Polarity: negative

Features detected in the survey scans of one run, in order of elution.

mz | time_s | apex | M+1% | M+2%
504.105 | 247 | 5.5e4 | - | -
607.095 | 248 | 1.2e5 | 32 | -
299.202 | 248 | 5.5e4 | - | -
606.099 | 248 | 5.0e4 | - | -
317.213 | 249 | 6.2e4 | - | -
409.028 | 249 | 5.6e4 | - | -
468.091 | 249 | 4.3e4 | - | -
553.085 | 251 | 2.7e5 | 24 | 5
313.038 | 251 | 2.3e5 | - | -
376.058 | 251 | 1.5e5 | - | -
88.988 | 251 | 9.1e4 | - | -
334.084 | 251 | 6.7e4 | - | -
260.034 | 251 | 4.2e4 | - | -
406.054 | 251 | 4.2e4 | - | -
112.999 | 251 | 4.0e4 | - | -
303.054 | 252 | 1.0e5 | - | -
837.125 | 252 | 7.4e4 | - | -
449.075 | 252 | 6.8e4 | - | -
153.991 | 252 | 5.7e4 | - | -
142.051 | 252 | 5.2e4 | - | -
597.076 | 252 | 4.8e4 | - | -
114.936 | 252 | 4.4e4 | - | -
765.533 | 252 | 4.1e4 | - | -
552.089 | 253 | 8.4e4 | - | -
117.015 | 254 | 1.1e5 | - | -
289.102 | 254 | 6.5e4 | - | -
745.561 | 254 | 5.6e4 | - | -
406.068 | 255 | 4.0e5 | - | -
254.031 | 255 | 5.9e4 | - | -
117.014 | 255 | 5.7e4 | - | -
152.036 | 255 | 5.6e4 | - | -
466.089 | 255 | 5.6e4 | - | -
516.069 | 255 | 5.0e4 | - | -
378.058 | 256 | 8.0e4 | - | -
115.071 | 257 | 1.0e5 | - | -
473.075 | 257 | 8.4e4 | - | -
699.129 | 257 | 6.5e4 | - | -
677.048 | 257 | 4.6e4 | - | -
376.043 | 257 | 4.3e4 | - | -
418.032 | 258 | 7.0e4 | - | -
220.179 | 258 | 5.3e4 | - | -
275.058 | 258 | 5.1e4 | - | -
193.024 | 258 | 4.6e4 | - | -
980.613 | 258 | 4.4e4 | - | -
303.036 | 258 | 4.2e4 | - | -
477.053 | 260 | 4.0e5 | - | -
375.038 | 260 | 2.8e5 | - | -
243.051 | 260 | 2.5e5 | - | -
152.981 | 260 | 9.1e4 | - | -
374.042 | 260 | 8.7e4 | - | -
89.002 | 260 | 7.8e4 | - | -
681.098 | 260 | 5.4e4 | - | -
575.070 | 260 | 5.2e4 | - | -
171.067 | 260 | 4.4e4 | - | -
331.192 | 261 | 7.5e4 | - | -
91.029 | 261 | 1.2e5 | - | -
117.053 | 261 | 1.2e5 | - | -
116.986 | 261 | 9.0e4 | - | -
312.042 | 261 | 7.4e4 | - | -
185.009 | 261 | 4.0e4 | - | -
218.104 | 262 | 4.3e5 | - | -
412.046 | 262 | 3.0e5 | - | -
419.028 | 262 | 2.3e5 | - | -
436.079 | 262 | 2.0e5 | - | -
438.079 | 262 | 1.4e5 | - | -
221.022 | 262 | 1.2e5 | - | -
390.021 | 262 | 1.1e5 | - | -
333.208 | 262 | 8.3e4 | - | -
221.118 | 262 | 7.3e4 | - | -
393.085 | 262 | 6.9e4 | - | -
130.993 | 262 | 6.8e4 | - | -
311.169 | 262 | 4.5e4 | - | -
334.095 | 262 | 4.3e4 | - | -
486.057 | 262 | 4.3e4 | - | -
285.026 | 262 | 4.0e4 | - | -
335.080 | 264 | 2.3e5 | - | -
435.060 | 264 | 2.1e5 | - | -
478.056 | 264 | 7.9e4 | - | -
451.022 | 264 | 6.8e4 | - | -
451.029 | 264 | 4.8e4 | - | -
150.049 | 264 | 3.3e5 | - | -
885.557 | 264 | 2.1e5 | - | -
517.064 | 264 | 1.7e5 | - | -
433.025 | 264 | 1.6e5 | 17 | -
210.987 | 264 | 1.4e5 | - | -
74.001 | 264 | 1.4e5 | - | -
129.031 | 264 | 1.4e5 | - | -
227.020 | 264 | 1.1e5 | - | -
116.986 | 264 | 1.1e5 | - | -
437.040 | 264 | 9.9e4 | - | -
361.040 | 264 | 7.9e4 | - | -
172.026 | 264 | 4.1e4 | - | -
157.051 | 264 | 4.1e4 | - | -
901.176 | 265 | 9.9e4 | - | -
871.596 | 265 | 7.1e4 | - | -
152.036 | 265 | 6.1e4 | - | -
233.155 | 265 | 6.0e4 | - | -
828.579 | 265 | 5.0e4 | - | -
329.177 | 265 | 4.7e4 | - | -
450.803 | 265 | 4.2e4 | - | -
329.013 | 267 | 5.5e4 | - | -
87.009 | 267 | 5.5e5 | - | -
307.085 | 267 | 5.2e5 | 11 | -
751.554 | 267 | 9.8e4 | - | -
425.058 | 267 | 9.4e4 | - | -
151.004 | 267 | 9.2e4 | - | -
253.020 | 267 | 8.8e4 | - | -
128.997 | 267 | 8.4e4 | - | -
334.019 | 267 | 8.2e4 | - | -
284.268 | 267 | 8.0e4 | - | -
413.047 | 267 | 8.0e4 | - | -
169.015 | 267 | 8.0e4 | - | -
869.580 | 267 | 6.6e4 | - | -
764.569 | 267 | 6.1e4 | - | -
849.611 | 267 | 5.9e4 | - | -
260.046 | 267 | 5.8e4 | - | -
465.068 | 267 | 4.6e4 | - | -
439.079 | 267 | 4.0e4 | - | -
261.043 | 268 | 1.8e5 | - | -
306.088 | 268 | 1.5e5 | - | -
886.560 | 268 | 1.3e5 | - | -
423.048 | 268 | 1.2e5 | 25 | -
549.090 | 268 | 1.2e5 | 27 | -
176.029 | 268 | 1.1e5 | - | -
82.030 | 268 | 5.3e4 | - | -
723.520 | 268 | 4.6e4 | - | -
335.223 | 268 | 4.2e4 | - | -
72.993 | 270 | 2.3e5 | - | -
388.021 | 270 | 2.1e5 | - | -
243.013 | 270 | 2.0e5 | - | -
405.085 | 270 | 1.8e5 | - | -
378.073 | 270 | 1.7e5 | - | -
394.053 | 270 | 1.6e5 | - | -
117.024 | 270 | 1.5e5 | - | -
565.088 | 270 | 1.4e5 | - | -
110.976 | 270 | 9.3e4 | - | -
462.070 | 270 | 8.9e4 | - | -
446.076 | 270 | 7.0e4 | - | -
639.107 | 270 | 5.8e4 | - | -
794.151 | 270 | 5.3e4 | - | -
154.088 | 270 | 5.3e4 | - | -
116.035 | 270 | 5.2e4 | - | -
382.035 | 270 | 5.0e4 | - | -
85.004 | 270 | 4.9e4 | - | -
112.040 | 270 | 4.8e4 | - | -
350.063 | 270 | 4.5e4 | - | -
335.063 | 271 | 6.3e4 | - | -
443.100 | 271 | 5.4e4 | - | -
173.096 | 271 | 2.3e5 | - | -
487.054 | 271 | 1.0e5 | - | -
250.057 | 271 | 6.0e4 | - | -
307.113 | 271 | 4.9e4 | - | -
422.084 | 271 | 4.7e4 | - | -
381.074 | 271 | 4.3e4 | - | -
402.062 | 271 | 4.0e4 | - | -
480.081 | 273 | 4.3e4 | - | -
621.076 | 273 | 6.3e4 | - | -
228.161 | 273 | 5.7e4 | - | -
347.187 | 273 | 4.9e4 | - | -
74.033 | 273 | 4.5e4 | - | -
349.059 | 274 | 4.7e5 | - | -
365.054 | 274 | 1.7e5 | - | -
170.092 | 274 | 1.2e5 | - | -
221.042 | 274 | 1.1e5 | - | -
203.037 | 274 | 6.7e4 | - | -
131.024 | 274 | 6.6e4 | - | -
151.050 | 274 | 6.2e4 | - | -
265.148 | 274 | 6.2e4 | - | -
221.119 | 274 | 5.7e4 | - | -
301.218 | 274 | 5.4e4 | - | -
369.058 | 274 | 5.1e4 | - | -
432.057 | 274 | 4.9e4 | - | -
247.027 | 274 | 4.6e4 | - | -
313.182 | 274 | 4.4e4 | - | -
154.015 | 274 | 4.3e4 | - | -
217.017 | 274 | 4.2e4 | - | -
381.032 | 276 | 2.8e5 | - | -
76.970 | 276 | 1.9e5 | - | -
117.015 | 276 | 1.6e5 | - | -
88.988 | 276 | 1.3e5 | - | -
481.024 | 276 | 1.2e5 | - | -
599.093 | 276 | 1.0e5 | - | -
175.042 | 276 | 7.9e4 | - | -
102.028 | 276 | 7.3e4 | - | -
404.089 | 276 | 5.9e4 | - | -
465.106 | 276 | 4.7e4 | - | -
488.086 | 276 | 4.5e4 | - | -
403.034 | 276 | 4.0e4 | - | -
466.054 | 277 | 1.5e5 | - | -
315.197 | 277 | 1.2e5 | - | -
473.036 | 277 | 9.7e4 | - | -
412.088 | 277 | 4.9e4 | - | -
849.611 | 277 | 4.0e4 | - | -
223.035 | 279 | 2.8e5 | - | -
182.991 | 279 | 1.4e5 | - | -
330.028 | 279 | 8.2e4 | - | -
407.029 | 279 | 8.2e4 | - | -
157.087 | 279 | 7.1e4 | - | -
481.101 | 279 | 6.8e4 | - | -
145.010 | 279 | 6.2e4 | - | -
